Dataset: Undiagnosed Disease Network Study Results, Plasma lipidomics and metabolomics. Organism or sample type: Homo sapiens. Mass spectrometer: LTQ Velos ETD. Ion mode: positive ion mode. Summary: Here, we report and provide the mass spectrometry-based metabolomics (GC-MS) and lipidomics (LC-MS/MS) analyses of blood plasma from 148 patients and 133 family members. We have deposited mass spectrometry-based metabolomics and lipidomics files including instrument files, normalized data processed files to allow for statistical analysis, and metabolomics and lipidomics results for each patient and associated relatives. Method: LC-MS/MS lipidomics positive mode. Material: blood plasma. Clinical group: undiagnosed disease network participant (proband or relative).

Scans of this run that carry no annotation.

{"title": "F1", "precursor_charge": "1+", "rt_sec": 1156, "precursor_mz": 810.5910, "mz_array": [184.036, 185.042, 750.555, 749.611], "intensity_array": [999, 174, 166, 35]}

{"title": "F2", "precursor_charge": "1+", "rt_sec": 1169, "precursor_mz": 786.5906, "mz_array": [184.112, 185.043, 186.048], "intensity_array": [999, 189, 30]}

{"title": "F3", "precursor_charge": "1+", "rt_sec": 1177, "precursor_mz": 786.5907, "mz_array": [184.110, 185.051, 186.048], "intensity_array": [999, 186, 33]}

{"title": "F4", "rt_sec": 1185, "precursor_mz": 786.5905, "mz_array": [184.037, 185.059, 186.036], "intensity_array": [999, 180, 34]}

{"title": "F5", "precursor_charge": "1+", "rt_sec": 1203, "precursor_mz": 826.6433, "mz_array": [767.432, 768.627, 462.338, 464.372, 184.127, 797.264, 808.881, 764.613, 794.725, 641.459, 463.315, 790.519, 791.560, 795.886, 643.699, 628.374, 711.593, 493.385, 781.801, 478.387, 740.947, 587.921], "intensity_array": [999, 758, 326, 319, 245, 190, 146, 128, 128, 124, 123, 123, 107, 93, 86, 86, 80, 76, 73, 72, 71, 63]}

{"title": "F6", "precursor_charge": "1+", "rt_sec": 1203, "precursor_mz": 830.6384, "mz_array": [647.562, 184.074, 771.557, 146.982, 647.431, 445.275, 646.548, 315.988, 675.998, 527.390, 492.355, 162.957, 335.275, 93.103, 544.551, 141.108, 238.225], "intensity_array": [999, 729, 269, 261, 160, 85, 72, 70, 68, 62, 62, 60, 59, 56, 56, 52, 51]}

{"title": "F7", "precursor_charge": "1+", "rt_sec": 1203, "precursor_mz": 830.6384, "mz_array": [771.609, 772.681, 770.874, 647.671, 794.675, 790.609, 504.426, 795.627], "intensity_array": [999, 356, 109, 107, 69, 50, 46, 34]}

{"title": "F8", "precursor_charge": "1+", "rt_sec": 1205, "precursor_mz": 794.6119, "mz_array": [735.508, 184.076, 611.526, 794.614], "intensity_array": [999, 716, 136, 77]}

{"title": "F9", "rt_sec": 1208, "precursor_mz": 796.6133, "mz_array": [184.051, 736.546, 185.015, 737.514, 612.531], "intensity_array": [999, 240, 161, 75, 31]}

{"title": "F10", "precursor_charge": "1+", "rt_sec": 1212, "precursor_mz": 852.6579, "mz_array": [793.706, 735.623, 794.766, 792.723, 836.021, 520.459, 833.907, 478.545, 835.177, 490.486, 820.937, 669.609, 722.554, 450.426, 710.960, 489.375, 734.765, 830.993, 797.129, 464.384, 832.650, 667.872], "intensity_array": [999, 442, 416, 194, 106, 104, 103, 82, 67, 61, 53, 53, 53, 50, 49, 45, 43, 41, 38, 37, 37, 35]}

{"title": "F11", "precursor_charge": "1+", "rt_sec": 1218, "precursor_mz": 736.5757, "mz_array": [184.043, 185.056, 186.099], "intensity_array": [999, 263, 107]}

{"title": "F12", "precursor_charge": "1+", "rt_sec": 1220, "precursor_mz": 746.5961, "mz_array": [184.089, 703.535, 746.604, 185.073, 605.542, 186.073, 623.532, 386.240, 481.246], "intensity_array": [999, 978, 381, 244, 151, 85, 82, 49, 39]}
